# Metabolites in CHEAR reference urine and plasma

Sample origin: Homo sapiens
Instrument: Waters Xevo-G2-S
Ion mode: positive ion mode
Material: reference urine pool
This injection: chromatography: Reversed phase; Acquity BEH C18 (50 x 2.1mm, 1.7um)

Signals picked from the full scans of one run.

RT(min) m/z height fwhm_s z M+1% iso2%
6.22 365.145 5.1e2 12 - - -
6.22 615.184 3.8e2 11 - - -
6.22 558.200 3.2e2 5 - - -
6.22 171.153 2.8e2 25 - - -
6.22 420.176 2.1e2 10 - - -
6.24 119.072 3.3e2 9 - - -
6.24 371.163 2.3e2 17 - - -
6.24 417.104 1.4e2 18 - - -
6.26 581.255 3.3e2 9 - - -
6.27 337.090 7.0e2 21 - - -
6.27 181.029 3.0e2 13 - - -
6.27 541.216 2.8e2 4 - - -
6.27 233.082 2.3e2 20 - - -
6.27 133.063 1.4e2 26 - - -
6.29 319.094 6.6e2 4 - - -
6.29 119.065 3.7e2 5 - - -
6.29 474.132 2.4e2 8 - - -
6.29 220.066 2.2e2 5 - - -
6.29 128.067 1.4e2 11 - - -
6.29 339.155 1.4e2 8 - - -
6.29 361.229 1.4e2 14 - - -
6.31 302.102 2.2e2 8 - - -
6.31 152.058 2.0e2 14 - - -
6.32 362.056 2.3e2 13 - - -
6.32 154.076 2.2e2 10 - - -
6.32 410.124 1.5e2 7 - - -
6.32 580.197 1.4e2 8 - - -
6.32 474.150 9.2e1 8 - - -
6.34 222.116 2.2e2 17 - - -
6.34 579.124 1.6e2 11 - - -
6.34 615.230 1.4e2 11 - - -
6.36 280.526 4.3e2 7 - - -
6.36 279.142 4.0e2 8 - - -
6.36 370.220 2.4e2 6 - - -
6.37 224.128 3.9e2 13 - - -
6.37 221.026 2.5e2 9 - - -
6.37 473.171 2.4e2 10 - - -
6.37 220.063 1.5e2 6 - - -
6.39 381.137 4.4e2 6 - - -
6.39 474.140 2.3e2 8 - - -
6.39 616.185 2.0e2 7 - - -
6.39 337.239 1.9e2 11 - - -
6.39 558.163 1.5e2 10 - - -
6.39 221.038 1.5e2 8 - - -
6.41 200.195 5.3e2 8 - - -
6.41 233.078 3.3e2 9 - - -
6.41 473.116 2.6e2 11 - - -
6.41 224.140 2.1e2 10 - - -
6.41 202.182 1.4e2 20 - - -
6.43 258.116 4.6e2 7 - - -
6.43 301.214 4.6e2 5 - - -
6.43 360.056 2.8e2 13 - - -
6.43 224.121 2.6e2 5 - - -
6.43 309.107 1.8e2 8 - - -
6.43 335.223 9.0e1 9 - - -
6.44 139.993 2.7e2 7 - - -
6.44 360.077 1.3e2 11 - - -
6.46 615.192 5.5e2 4 - - -
6.46 143.058 4.9e2 12 - - -
6.46 139.985 2.2e2 7 - - -
6.46 222.109 2.0e2 8 - - -
6.48 194.125 3.9e2 11 - - -
6.48 333.181 2.0e2 13 - - -
6.48 335.205 9.4e1 11 - - -
6.49 281.122 3.5e2 8 - - -
6.49 268.167 2.3e2 5 - - -
6.49 294.206 2.2e2 5 - - -
6.49 171.157 1.6e2 8 - - -
6.51 315.153 2.4e2 6 - - -
6.51 143.070 1.4e2 10 - - -
6.53 321.124 6.6e2 5 - - -
6.53 79.054 4.5e2 5 - - -
6.53 75.011 2.1e2 6 - - -
6.55 77.038 4.5e2 5 - - -
6.55 365.163 1.8e2 24 - - -
6.55 279.690 1.2e2 13 - - -
6.57 376.174 5.6e2 5 - - -
6.57 653.258 3.6e2 8 - - -
6.57 355.119 2.3e2 8 - - -
6.57 139.988 2.3e2 8 - - -
6.57 116.035 1.9e2 10 - - -
6.58 201.166 1.7e2 7 - - -
6.60 616.206 6.7e2 9 1 30 -
6.60 316.112 6.5e2 11 - - -
6.60 319.228 2.8e2 6 - - -
6.62 668.383 4.4e2 7 - - -
6.62 279.266 3.6e2 5 - - -
6.62 314.223 3.1e2 7 - - -
6.62 616.157 2.6e2 8 - - -
6.62 178.128 2.0e2 5 - - -
6.62 139.999 2.0e2 9 - - -
6.62 123.087 1.1e2 6 - - -
6.63 315.352 6.5e2 12 - - -
6.63 670.309 5.9e2 7 - - -
6.63 295.068 5.2e2 7 - - -
6.63 279.254 2.6e2 7 - - -
6.63 359.215 2.4e2 7 - - -
6.63 317.141 1.8e2 7 - - -
6.65 160.080 4.1e2 6 - - -
6.65 144.986 2.6e2 8 - - -
6.65 371.165 2.5e2 10 - - -
6.65 365.117 2.0e2 7 - - -
6.65 339.156 1.4e2 9 - - -
6.67 275.086 5.3e2 7 - - -
6.67 143.060 4.6e2 11 - - -
6.67 340.116 3.1e2 7 - - -
6.67 304.091 2.9e2 9 - - -
6.68 615.236 6.1e2 17 - - -
6.68 315.336 2.0e2 9 - - -
6.68 282.057 1.9e2 7 - - -
6.68 376.183 1.4e2 8 - - -
6.70 615.160 5.7e2 19 - - -
6.70 225.116 5.3e2 4 - - -
6.70 225.126 4.6e2 5 - - -
6.70 303.140 2.8e2 14 - - -
6.70 557.193 2.2e2 9 - - -
6.70 333.173 2.1e2 11 - - -
6.70 360.180 1.8e2 16 - - -
6.72 275.091 5.3e2 20 - - -
6.72 143.064 4.2e2 8 - - -
6.72 280.304 3.5e2 8 - - -
6.72 302.078 2.8e2 7 - - -
6.72 124.089 2.3e2 18 - - -
6.72 150.218 2.2e2 11 - - -
6.73 309.079 6.0e2 8 - - -
6.73 337.183 2.5e2 16 - - -
6.73 651.301 2.3e2 11 - - -
6.75 653.211 4.2e2 8 - - -
6.75 652.175 2.9e2 12 - - -
6.75 343.147 1.5e2 7 - - -
6.77 337.044 2.6e2 14 - - -
6.77 200.203 2.2e2 13 - - -
6.77 333.143 2.2e2 11 - - -
6.77 376.178 1.6e2 10 - - -
6.79 302.080 4.4e2 12 - - -
6.79 199.002 2.1e2 7 - - -
6.79 105.027 2.0e2 8 - - -
6.79 626.259 1.6e2 8 - - -
6.79 150.227 1.4e2 14 - - -
6.80 615.226 6.3e2 7 - - -
6.80 123.052 3.7e2 12 - - -
6.80 333.153 3.1e2 10 - - -
6.80 221.025 2.5e2 8 - - -
6.80 149.108 1.3e2 9 - - -
6.82 616.217 4.4e2 9 - - -
6.82 139.992 2.6e2 13 - - -
6.82 279.145 2.1e2 11 - - -
6.82 338.286 2.0e2 7 - - -
6.82 202.180 1.8e2 11 - - -
6.84 303.118 6.5e2 11 - - -
6.84 124.091 4.0e2 6 - - -
6.84 221.021 2.5e2 19 - - -
6.84 651.525 1.6e2 7 - - -
6.86 160.084 6.6e2 7 - - -
6.86 304.235 4.7e2 4 - - -
6.86 616.196 3.8e2 8 - - -
6.86 307.096 3.7e2 5 - - -
6.86 321.122 1.7e2 4 - - -
6.86 381.136 1.6e2 5 - - -
6.86 616.242 1.2e2 6 - - -
6.87 280.317 7.0e2 21 - - -
6.87 321.264 6.6e2 5 - - -
6.87 652.266 4.0e2 6 - - -
6.87 144.983 2.8e2 20 - - -
6.87 652.185 2.7e2 8 - - -
6.87 222.111 2.5e2 14 - - -
6.87 354.087 1.8e2 9 - - -
6.89 616.206 6.1e2 11 - - -
6.91 301.091 6.5e2 9 - - -
6.91 616.183 3.9e2 12 - - -
6.91 301.058 3.7e2 11 - - -
6.91 651.166 2.4e2 9 - - -
6.91 337.173 2.4e2 9 - - -
6.91 340.105 2.2e2 6 - - -
6.91 233.079 2.0e2 9 - - -
6.91 261.112 1.7e2 13 - - -
6.91 133.065 1.4e2 6 - - -
6.91 579.177 1.1e2 6 - - -
6.93 557.171 2.4e2 14 - - -
6.93 279.271 2.0e2 6 - - -
6.94 309.068 3.1e2 9 - - -
6.94 282.211 2.4e2 7 - - -
6.94 557.185 1.8e2 7 - - -
6.94 319.229 1.2e2 7 - - -
6.96 257.094 5.2e2 9 - - -
6.96 124.052 2.8e2 5 - - -
6.98 183.047 6.1e2 6 - - -
6.98 281.102 5.9e2 5 - - -
6.98 143.060 4.7e2 4 - - -
6.98 354.080 2.6e2 6 - - -
6.98 415.094 2.1e2 4 - - -
6.98 157.020 2.0e2 5 - - -
6.98 652.408 1.5e2 6 - - -
6.99 337.164 3.4e2 6 - - -
6.99 160.078 3.2e2 13 - - -
6.99 613.092 2.7e2 19 - - -
6.99 117.053 1.8e2 9 - - -
7.01 152.061 5.1e2 5 - - -
7.01 680.293 3.2e2 9 - - -
7.01 642.202 2.8e2 6 - - -
7.01 695.037 1.9e2 4 - - -
7.03 145.074 6.0e2 10 - - -
7.03 285.428 5.8e2 6 - - -
7.03 145.062 2.7e2 8 - - -
7.03 415.088 2.1e2 8 - - -
7.03 545.246 1.0e2 7 - - -
7.04 144.063 5.5e2 8 - - -
7.04 640.188 4.8e2 8 - - -
7.04 349.171 2.9e2 7 - - -
7.06 219.054 7.1e2 19 - - -
7.06 79.056 6.8e2 8 - - -
7.06 77.039 6.0e2 7 - - -
7.06 117.058 3.4e2 8 - - -
7.06 75.009 3.1e2 5 - - -
7.06 267.188 3.0e2 11 - - -
7.06 400.016 2.7e2 11 - - -
7.06 135.043 2.3e2 6 - - -
7.06 161.090 1.6e2 12 - - -
7.08 286.237 1.5e2 5 - - -
7.09 383.127 5.7e2 9 - - -
7.09 349.157 3.6e2 9 - - -
7.09 643.179 3.5e2 10 - - -
7.09 645.242 3.3e2 4 - - -
7.09 296.214 1.8e2 5 - - -
7.09 146.060 1.3e2 9 - - -
7.11 644.217 5.8e2 8 - - -
7.11 710.262 3.1e2 5 - - -
7.11 644.194 2.3e2 10 - - -
7.11 644.173 9.5e1 5 - - -
7.13 360.163 6.0e2 11 - - -
7.13 281.102 5.9e2 7 - - -
7.13 163.047 5.8e2 6 - - -
7.13 343.388 5.0e2 7 - - -
7.15 341.377 4.4e2 5 - - -
7.15 339.125 4.3e2 4 - - -
7.15 139.992 1.9e2 11 - - -
7.17 643.271 3.9e2 12 - - -
7.17 313.146 3.0e2 6 - - -
7.17 645.223 1.8e2 10 - - -
7.17 338.154 1.4e2 11 - - -
7.18 221.024 2.1e2 19 - - -
7.18 321.257 1.0e2 6 - - -
7.20 275.095 3.9e2 11 - - -
7.20 361.171 1.5e2 17 - - -
7.20 303.237 1.5e2 7 - - -
7.20 321.149 1.3e2 11 - - -
7.22 680.284 6.2e2 5 - - -
7.22 316.125 4.9e2 8 - - -
7.22 281.119 3.4e2 9 - - -
7.22 332.141 3.1e2 7 - - -
7.22 360.064 2.9e2 9 - - -
7.22 302.076 2.4e2 7 - - -
7.22 224.132 1.6e2 9 - - -
7.22 681.304 1.3e2 13 - - -
7.23 360.051 6.6e2 10 - - -
7.23 303.110 2.8e2 4 - - -
7.23 280.327 2.6e2 8 - - -
7.23 337.999 1.5e2 4 - - -
7.25 205.084 4.0e2 9 - - -
7.25 285.229 2.5e2 5 - - -
7.25 144.977 2.1e2 6 - - -
7.25 291.234 1.4e2 5 - - -
7.25 317.135 1.4e2 8 - - -
7.27 281.104 6.5e2 15 - - -
7.27 194.112 3.8e2 12 - - -
7.27 332.176 2.3e2 12 - - -
7.27 279.266 2.0e2 7 - - -
7.27 366.190 1.9e2 10 - - -
7.27 163.215 1.4e2 7 - - -
7.27 365.222 8.9e1 8 - - -
7.29 275.091 5.7e2 6 - - -
7.29 321.133 3.6e2 5 - - -
7.29 354.084 2.7e2 21 - - -
7.29 415.083 2.5e2 7 - - -
7.29 680.200 1.7e2 11 - - -
7.30 194.124 4.5e2 9 - - -
7.30 338.254 3.2e2 9 - - -
7.30 221.020 3.1e2 7 - - -
7.30 152.069 1.1e2 7 - - -
7.32 337.297 7.0e2 16 - - -
7.32 344.163 4.6e2 4 - - -
7.32 151.065 3.5e2 14 - - -
7.32 296.078 2.9e2 17 - - -
7.32 171.148 2.5e2 15 - - -
7.32 681.237 2.3e2 14 - - -
7.32 332.128 2.2e2 19 - - -
7.32 230.142 8.1e1 6 - - -
7.34 133.061 3.0e2 6 - - -
7.34 163.177 1.4e2 9 - - -
7.34 333.177 1.3e2 8 - - -
7.35 708.318 3.7e2 8 - - -
7.35 302.082 3.2e2 19 - - -
7.35 332.341 2.7e2 10 - - -
7.35 652.191 2.7e2 8 - - -
7.35 163.408 2.0e2 6 - - -
7.35 133.065 2.0e2 10 - - -
7.35 644.199 2.0e2 8 - - -
7.35 557.177 1.9e2 11 - - -
7.35 337.172 1.4e2 18 - - -
7.35 344.184 1.2e2 7 - - -
7.35 277.207 8.1e1 7 - - -
7.37 160.081 5.0e2 16 - - -
7.37 339.096 3.5e2 9 - - -
7.37 681.258 2.3e2 8 - - -
7.37 361.192 2.1e2 16 - - -
7.37 366.064 2.0e2 6 - - -
7.37 440.417 1.3e2 7 - - -
7.37 213.119 1.3e2 8 - - -
7.37 161.095 1.1e2 6 - - -
7.39 316.133 6.9e2 8 - - -
7.39 652.226 6.3e2 23 - - -
7.39 337.525 4.1e2 7 - - -
7.39 200.205 2.9e2 13 - - -
7.39 382.122 2.2e2 6 - - -
7.39 333.159 2.0e2 11 - - -
7.39 151.074 2.0e2 12 - - -
7.42 616.211 4.3e2 11 - - -
7.42 119.073 4.1e2 9 - - -
7.42 219.072 3.1e2 13 - - -
7.42 221.023 2.7e2 16 - - -
7.42 708.268 2.5e2 10 - - -
7.42 285.337 2.1e2 6 - - -
7.42 91.057 2.0e2 8 - - -
7.42 681.279 1.9e2 6 - - -
7.42 285.224 1.7e2 13 - - -
7.42 202.180 1.6e2 6 - - -
7.44 634.450 6.7e2 7 - - -
7.44 644.226 4.0e2 5 - - -
7.44 474.268 3.2e2 7 - - -
7.44 310.089 2.8e2 11 - - -
7.44 298.459 2.4e2 8 - - -
7.44 165.091 2.3e2 7 - - -
7.44 277.189 1.7e2 7 - - -
7.46 546.426 6.6e2 7 - - -
7.46 339.136 6.2e2 13 - - -
7.46 590.403 5.8e2 6 - - -
7.46 360.200 4.1e2 7 - - -
7.46 306.268 3.4e2 3 - - -
7.46 331.226 3.2e2 8 - - -
7.46 372.088 3.0e2 7 - - -
7.46 634.423 2.8e2 9 - - -
7.46 490.284 1.9e2 6 - - -
7.46 301.218 1.6e2 11 - - -
7.46 178.125 1.6e2 8 - - -
7.48 502.348 6.5e2 7 - - -
7.48 194.116 6.0e2 7 - - -
7.48 474.286 5.4e2 7 1 25 -
7.48 458.377 5.2e2 6 - - -
7.48 615.167 5.1e2 10 - - -
7.48 397.298 4.8e2 6 - - -
7.48 634.465 4.5e2 6 - - -
7.48 503.362 4.3e2 4 - - -
7.48 382.118 3.7e2 4 - - -
7.48 143.064 3.7e2 11 - - -
7.48 546.365 2.8e2 9 - - -
7.48 473.326 2.8e2 8 - - -
7.49 338.341 6.2e2 10 - - -
7.49 370.297 5.5e2 6 1 21 -
7.49 546.377 5.4e2 8 - - -
7.49 344.153 3.6e2 8 - - -
7.49 337.998 3.5e2 14 - - -
7.49 171.151 3.3e2 28 - - -
7.49 144.979 2.3e2 8 - - -
7.49 338.275 1.8e2 22 - - -
7.49 311.189 1.8e2 13 - - -
7.49 202.185 1.6e2 9 - - -
7.49 517.244 1.5e2 8 - - -
7.49 333.142 1.3e2 8 - - -
7.49 616.239 1.3e2 11 - - -
7.49 110.072 1.1e2 7 - - -
7.51 219.062 6.7e2 20 - - -
7.51 473.316 5.9e2 8 1 25 -
7.51 365.193 3.7e2 9 - - -
7.51 337.164 3.7e2 16 - - -
7.51 310.100 3.0e2 8 - - -
7.51 338.239 2.8e2 5 - - -
7.51 681.266 2.6e2 5 - - -
7.51 310.079 2.3e2 6 - - -
7.51 124.053 2.3e2 12 - - -
7.51 340.114 2.2e2 5 - - -
7.51 130.160 2.0e2 18 - - -
7.51 233.072 1.8e2 26 - - -
7.51 106.032 1.3e2 14 - - -
7.53 651.186 4.9e2 18 - - -
7.53 143.060 4.7e2 19 - - -
7.53 338.252 3.8e2 17 - - -
7.53 149.374 3.7e2 22 - - -
7.53 643.193 3.0e2 7 - - -
7.53 276.144 2.7e2 7 - - -
7.53 366.289 1.6e2 8 - - -
7.53 441.317 1.6e2 10 - - -
7.53 440.314 1.4e2 6 - - -
7.54 124.088 3.9e2 22 - - -
7.54 326.388 3.7e2 4 - - -
7.54 367.168 3.4e2 12 - - -
7.54 338.064 3.4e2 12 - - -
7.54 680.225 3.0e2 9 - - -
7.54 277.195 2.5e2 9 - - -
7.54 321.134 2.3e2 10 - - -
7.54 615.246 1.9e2 10 - - -
